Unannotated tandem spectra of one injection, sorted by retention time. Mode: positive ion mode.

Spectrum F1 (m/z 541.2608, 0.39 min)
175.1161 / 793 | 174.1126 / 10000 | 170.0813 / 445 | 142.0863 / 595 | 100.0757 / 3979 | 98.0601 / 1676 |
70.0655 / 389 | 59.0496 / 390

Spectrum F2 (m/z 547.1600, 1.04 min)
547.1628 / 10000 | 216.1548 / 520 | 86.0968 / 1287 | 72.0812 / 674 | 51.9938 / 486

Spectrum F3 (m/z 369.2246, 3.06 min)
369.2249 / 10000 | 315.1947 / 562 | 303.1944 / 671 | 289.2153 / 607 | 271.2061 / 487 | 269.1895 / 616 |
253.1959 / 469 | 180.1019 / 477 | 147.1170 / 613 | 145.1014 / 464

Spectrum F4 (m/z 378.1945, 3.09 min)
343.1577 / 555 | 298.1546 / 379 | 297.1513 / 1995 | 261.1848 / 451 | 216.1830 / 1843 | 215.1797 / 10000 |
159.1169 / 399 | 145.1012 / 387 | 133.1012 / 787

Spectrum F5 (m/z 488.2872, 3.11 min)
488.2872 / 1765 | 345.1447 / 341 | 197.1116 / 912 | 196.1081 / 10000 | 184.1081 / 772 | 180.1019 / 317 |
178.0976 / 2213 | 110.0714 / 759

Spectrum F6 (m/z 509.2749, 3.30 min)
305.1855 / 685 | 293.1856 / 681 | 217.0974 / 1063 | 181.1054 / 953 | 180.1020 / 10000 | 168.1020 / 1416 |
144.0808 / 2971

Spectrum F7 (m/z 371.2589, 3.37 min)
354.2523 / 2886 | 353.2478 / 10000 | 335.2382 / 2372 | 253.1954 / 1965 | 211.1484 / 2159 | 159.1172 / 2401 |
157.1017 / 2386 | 145.1012 / 1952 | 95.0856 / 2654 | 81.0701 / 2048

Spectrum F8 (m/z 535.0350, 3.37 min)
535.0353 / 1644 | 348.9763 / 4082 | 347.9687 / 1150 | 303.9904 / 1229 | 302.9878 / 7734 | 301.9800 / 2426 |
293.9574 / 1703 | 188.0741 / 10000 | 144.0842 / 1351 | 142.0686 / 1065

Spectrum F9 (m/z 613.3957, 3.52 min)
308.2043 / 1062 | 307.2011 / 6279 | 289.1907 / 463 | 247.1804 / 2017 | 183.1211 / 875 | 182.1176 / 10000 |
180.1020 / 700 | 164.1071 / 1058 | 126.0913 / 417 | 122.0964 / 1720

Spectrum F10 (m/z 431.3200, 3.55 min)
413.3080 / 8887 | 395.2963 / 9097 | 253.1948 / 9160 | 221.1539 / 8535 | 145.1011 / 7656 | 121.1012 / 7441 |
109.1012 / 9019 | 107.0856 / 7661 | 95.0856 / 10000 | 81.0701 / 7861

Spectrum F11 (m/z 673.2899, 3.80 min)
382.1148 / 1254 | 381.1118 / 7192 | 305.1855 / 955 | 299.1382 / 619 | 181.1054 / 923 | 180.1020 / 10000

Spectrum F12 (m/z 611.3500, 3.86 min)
319.1647 / 397 | 294.1890 / 876 | 293.1855 / 4907 | 275.1752 / 1846 | 180.1020 / 2178 | 169.1057 / 769 |
168.1020 / 10000 | 150.0914 / 3564 | 126.0914 / 526 | 108.0808 / 1371

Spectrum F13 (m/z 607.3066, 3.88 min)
301.1536 / 603 | 292.1739 / 401 | 291.1700 / 2739 | 273.1592 / 695 | 180.1022 / 950 | 167.0901 / 881 |
166.0864 / 10000 | 148.0757 / 2435 | 140.0680 / 303 | 136.1118 / 522

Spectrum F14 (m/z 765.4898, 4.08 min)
432.2818 / 494 | 431.2785 / 3340 | 358.2067 / 1951 | 357.2037 / 10000 | 356.1911 / 402 | 355.1894 / 721 |
180.1025 / 992 | 86.0967 / 324

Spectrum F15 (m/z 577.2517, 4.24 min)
293.1845 / 1624 | 286.0789 / 1371 | 285.0753 / 10000 | 277.2151 / 637 | 191.0339 / 476 | 183.0289 / 4319 |
180.1021 / 1838 | 168.1021 / 2046 | 166.0220 / 387 | 165.0184 / 5957

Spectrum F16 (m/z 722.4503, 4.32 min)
431.2735 / 889 | 430.2701 / 4158 | 306.1886 / 461 | 305.1853 / 2695 | 293.1853 / 441 | 287.1749 / 585 |
181.1057 / 927 | 180.1020 / 10000 | 168.1020 / 1412 | 166.0862 / 435

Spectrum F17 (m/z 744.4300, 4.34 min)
453.2531 / 1981 | 452.2519 / 8379 | 451.2406 / 589 | 327.1672 / 680 | 325.1542 / 625 | 315.1670 / 2717 |
305.2111 / 1456 | 202.0840 / 10000 | 180.1022 / 3940 | 148.0733 / 5498

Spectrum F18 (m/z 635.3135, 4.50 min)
635.3168 / 617 | 510.2272 / 1580 | 456.2170 / 1013 | 385.1439 / 769 | 367.1544 / 2686 | 350.1470 / 1627 |
349.1436 / 10000 | 343.1399 / 665 | 331.1345 / 1681 | 224.0596 / 1898

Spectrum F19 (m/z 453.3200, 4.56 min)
453.3190 / 7368 | 413.2665 / 10000

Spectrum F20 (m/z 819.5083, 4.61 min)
448.2452 / 2001 | 447.2420 / 10000 | 430.2336 / 744 | 429.2303 / 2568 | 413.2666 / 507 | 355.2633 / 352

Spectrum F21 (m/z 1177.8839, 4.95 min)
375.2893 / 573 | 358.2823 / 1671 | 357.2791 / 10000 | 339.2684 / 1151 | 321.2574 / 433 | 243.2106 / 389 |
221.1537 / 427 | 215.1796 / 608 | 195.1379 / 484 | 135.1168 / 457

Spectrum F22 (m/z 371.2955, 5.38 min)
371.2905 / 10000 | 161.1325 / 2484 | 149.1326 / 2408 | 147.1169 / 2881 | 135.1168 / 3723 | 121.1013 / 3159 |
109.1012 / 3735 | 107.0856 / 2935 | 95.0857 / 4504 | 81.0701 / 3896

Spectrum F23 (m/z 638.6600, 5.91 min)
594.6021 / 888 | 593.5986 / 1499 | 327.3367 / 3025 | 311.3142 / 2001 | 310.3093 / 10000 | 309.3258 / 3748

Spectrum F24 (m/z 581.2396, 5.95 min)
299.3052 / 2362 | 299.1393 / 2649 | 297.1227 / 1676 | 295.1079 / 4324 | 284.1118 / 1741 | 283.1075 / 10000 |
282.2791 / 7144 | 281.2950 / 2664 | 253.0971 / 5283 | 241.0970 / 4138

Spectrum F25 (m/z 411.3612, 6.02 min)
411.3659 / 6611 | 393.3522 / 2976 | 289.2521 / 2761 | 185.1326 / 2605 | 177.1277 / 3000 | 133.1013 / 4963 |
125.0961 / 3174 | 111.0804 / 4197 | 109.1013 / 10000 | 95.0859 / 3828

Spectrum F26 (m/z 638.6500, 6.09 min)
594.5997 / 593 | 593.5961 / 1490 | 524.7961 / 330 | 513.2957 / 357 | 385.1211 / 327 | 328.3401 / 353 |
327.3360 / 2986 | 311.3133 / 1893 | 310.3092 / 10000 | 309.3256 / 3616

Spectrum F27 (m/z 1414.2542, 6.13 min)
538.5373 / 632 | 537.5347 / 2345 | 300.3096 / 331 | 299.3053 / 3015 | 283.2827 / 1031 | 282.2784 / 10000 |
281.2947 / 3408

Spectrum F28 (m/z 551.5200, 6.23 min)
551.5135 / 1913 | 313.2855 / 1774 | 299.3037 / 1960 | 297.2621 / 1069 | 296.2572 / 9502 | 295.2737 / 4248 |
283.2821 / 1476 | 282.2784 / 10000 | 281.2946 / 3022

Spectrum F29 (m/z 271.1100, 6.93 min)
231.1245 / 3644 | 230.1402 / 10000 | 230.0897 / 670 | 184.8890 / 1683 | 162.9979 / 7256 | 149.0713 / 700 |
148.0864 / 796 | 135.0028 / 7437 | 124.0870 / 771 | 90.9765 / 1669

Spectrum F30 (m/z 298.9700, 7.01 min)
230.9854 / 710 | 190.0195 / 351 | 184.8887 / 1086 | 164.0016 / 622 | 162.9979 / 10000 | 135.0030 / 416 |
104.0083 / 626 | 90.9767 / 4099 | 89.0600 / 631 | 87.9770 / 960

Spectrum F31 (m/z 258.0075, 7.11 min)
190.0200 / 2462 | 148.0097 / 633 | 147.0141 / 1505 | 120.9873 / 519 | 105.0036 / 1046 | 104.0084 / 8179 |
90.9768 / 1562 | 87.9771 / 10000 | 80.9481 / 636

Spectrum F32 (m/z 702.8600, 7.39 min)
362.9278 / 1383 | 230.9840 / 331 | 226.9518 / 10000 | 158.9642 / 5112 | 149.1676 / 319 | 90.9767 / 4365

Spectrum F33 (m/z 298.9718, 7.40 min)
230.9859 / 831 | 190.0204 / 579 | 184.8891 / 1111 | 164.0016 / 446 | 162.9979 / 10000 | 135.0028 / 320 |
104.0084 / 443 | 90.9767 / 3865 | 89.0598 / 373 | 87.9771 / 724

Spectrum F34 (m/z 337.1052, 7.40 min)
337.1045 / 3074 | 226.9517 / 3328 | 184.8885 / 515 | 158.9642 / 4761 | 132.9877 / 546 | 90.9767 / 10000 |
64.9778 / 992

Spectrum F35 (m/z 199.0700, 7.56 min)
182.0481 / 1552 | 158.1539 / 416 | 117.0217 / 516 | 90.9768 / 10000 | 74.0968 / 509

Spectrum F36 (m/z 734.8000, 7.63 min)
486.4857 / 472 | 389.2050 / 478 | 362.9269 / 1587 | 294.9387 / 635 | 265.3240 / 412 | 226.9517 / 10000 |
158.9643 / 6392 | 146.9921 / 356 | 96.0766 / 352 | 90.9769 / 6611

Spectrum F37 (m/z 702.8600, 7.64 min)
430.9123 / 315 | 362.9279 / 1588 | 294.9390 / 306 | 227.9544 / 328 | 226.9519 / 10000 | 158.9643 / 5752 |
90.9768 / 4712

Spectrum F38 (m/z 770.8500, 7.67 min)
430.9135 / 519 | 362.9268 / 1526 | 227.9552 / 467 | 226.9519 / 10000 | 158.9643 / 5933 | 90.9767 / 4744

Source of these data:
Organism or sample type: Rattus norvegicus
Instrument: Q Exactive
Material: feces
Data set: ONR RatStudy
Keywords: Sleep Deprivation
Repository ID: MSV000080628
